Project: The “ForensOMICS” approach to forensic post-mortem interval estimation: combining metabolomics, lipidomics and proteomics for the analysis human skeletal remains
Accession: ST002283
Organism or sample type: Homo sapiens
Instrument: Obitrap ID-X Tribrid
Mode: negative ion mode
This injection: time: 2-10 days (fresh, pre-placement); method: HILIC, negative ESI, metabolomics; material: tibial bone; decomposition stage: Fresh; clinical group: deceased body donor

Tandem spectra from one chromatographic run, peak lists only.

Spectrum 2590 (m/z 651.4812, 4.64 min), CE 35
#1 mz = 109.964, intensity = 78
#2 mz = 132.151, intensity = 74
#3 mz = 174.955, intensity = 100
#4 mz = 561.489, intensity = 99

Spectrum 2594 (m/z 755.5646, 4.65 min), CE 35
#1 mz = 95.120, intensity = 33
#2 mz = 98.103, intensity = 43
#3 mz = 100.933, intensity = 56
#4 mz = 158.974, intensity = 71
#5 mz = 176.014, intensity = 79
#6 mz = 257.135, intensity = 73
#7 mz = 266.753, intensity = 73
#8 mz = 360.828, intensity = 100
#9 mz = 457.269, intensity = 81
#10 mz = 480.492, intensity = 79
#11 mz = 549.196, intensity = 74
#12 mz = 629.836, intensity = 77

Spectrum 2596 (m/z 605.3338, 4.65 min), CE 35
#1 mz = 97.063, intensity = 17
#2 mz = 100.933, intensity = 77
#3 mz = 112.120, intensity = 15
#4 mz = 112.985, intensity = 18
#5 mz = 115.920, intensity = 51
#6 mz = 135.158, intensity = 15
#7 mz = 158.975, intensity = 100
#8 mz = 190.025, intensity = 16
#9 mz = 385.110, intensity = 15

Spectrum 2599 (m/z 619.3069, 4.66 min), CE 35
#1 mz = 100.933, intensity = 76
#2 mz = 115.920, intensity = 46
#3 mz = 152.816, intensity = 5
#4 mz = 158.975, intensity = 100
#5 mz = 163.007, intensity = 6
#6 mz = 164.905, intensity = 6
#7 mz = 169.113, intensity = 7
#8 mz = 193.776, intensity = 6
#9 mz = 227.845, intensity = 5
#10 mz = 231.028, intensity = 5
#11 mz = 573.341, intensity = 7

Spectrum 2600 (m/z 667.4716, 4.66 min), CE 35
#1 mz = 79.989, intensity = 88
#2 mz = 197.847, intensity = 92
#3 mz = 265.763, intensity = 78
#4 mz = 266.124, intensity = 78
#5 mz = 291.716, intensity = 91
#6 mz = 292.040, intensity = 90
#7 mz = 382.911, intensity = 86
#8 mz = 389.022, intensity = 90
#9 mz = 465.379, intensity = 92
#10 mz = 569.389, intensity = 90
#11 mz = 652.210, intensity = 100

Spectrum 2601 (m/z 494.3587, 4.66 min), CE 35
#1 mz = 113.887, intensity = 99
#2 mz = 120.947, intensity = 92
#3 mz = 136.138, intensity = 75
#4 mz = 323.746, intensity = 80
#5 mz = 364.019, intensity = 100
#6 mz = 405.403, intensity = 83

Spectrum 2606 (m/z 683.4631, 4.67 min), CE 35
#1 mz = 100.933, intensity = 17
#2 mz = 118.945, intensity = 14
#3 mz = 123.153, intensity = 15
#4 mz = 156.875, intensity = 12
#5 mz = 158.974, intensity = 21
#6 mz = 293.738, intensity = 12
#7 mz = 327.930, intensity = 12
#8 mz = 461.038, intensity = 17
#9 mz = 505.318, intensity = 100
#10 mz = 523.424, intensity = 13
#11 mz = 637.413, intensity = 44

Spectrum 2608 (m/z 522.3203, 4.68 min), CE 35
#1 mz = 82.944, intensity = 89
#2 mz = 109.930, intensity = 96
#3 mz = 197.107, intensity = 100
#4 mz = 203.133, intensity = 97
#5 mz = 295.690, intensity = 100

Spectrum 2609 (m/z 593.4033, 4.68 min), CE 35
#1 mz = 113.084, intensity = 100
#2 mz = 173.911, intensity = 78
#3 mz = 179.167, intensity = 76
#4 mz = 270.728, intensity = 84
#5 mz = 288.109, intensity = 71
#6 mz = 289.926, intensity = 74
#7 mz = 315.218, intensity = 70
#8 mz = 374.057, intensity = 97
#9 mz = 516.203, intensity = 85
#10 mz = 542.961, intensity = 77

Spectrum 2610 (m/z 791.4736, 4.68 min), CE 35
#1 mz = 88.997, intensity = 18
#2 mz = 89.943, intensity = 19
#3 mz = 100.933, intensity = 65
#4 mz = 103.849, intensity = 22
#5 mz = 115.920, intensity = 57
#6 mz = 158.975, intensity = 100
#7 mz = 205.110, intensity = 30
#8 mz = 232.130, intensity = 41
#9 mz = 415.247, intensity = 39
#10 mz = 584.734, intensity = 39
#11 mz = 617.130, intensity = 35

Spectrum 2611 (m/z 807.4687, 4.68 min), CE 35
#1 mz = 100.933, intensity = 98
#2 mz = 115.920, intensity = 66
#3 mz = 128.123, intensity = 23
#4 mz = 129.852, intensity = 19
#5 mz = 158.975, intensity = 100
#6 mz = 179.033, intensity = 20
#7 mz = 201.792, intensity = 21
#8 mz = 320.977, intensity = 25
#9 mz = 327.768, intensity = 25
#10 mz = 380.238, intensity = 23
#11 mz = 394.975, intensity = 22
#12 mz = 563.640, intensity = 25
#13 mz = 736.261, intensity = 30
#14 mz = 761.424, intensity = 33

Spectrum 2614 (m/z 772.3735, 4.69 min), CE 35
#1 mz = 100.933, intensity = 75
#2 mz = 115.920, intensity = 50
#3 mz = 120.902, intensity = 14
#4 mz = 131.011, intensity = 14
#5 mz = 158.974, intensity = 76
#6 mz = 162.169, intensity = 17
#7 mz = 260.170, intensity = 16
#8 mz = 260.838, intensity = 16
#9 mz = 376.051, intensity = 23
#10 mz = 462.285, intensity = 50
#11 mz = 519.531, intensity = 19
#12 mz = 594.380, intensity = 100
#13 mz = 683.108, intensity = 23
#14 mz = 726.477, intensity = 45
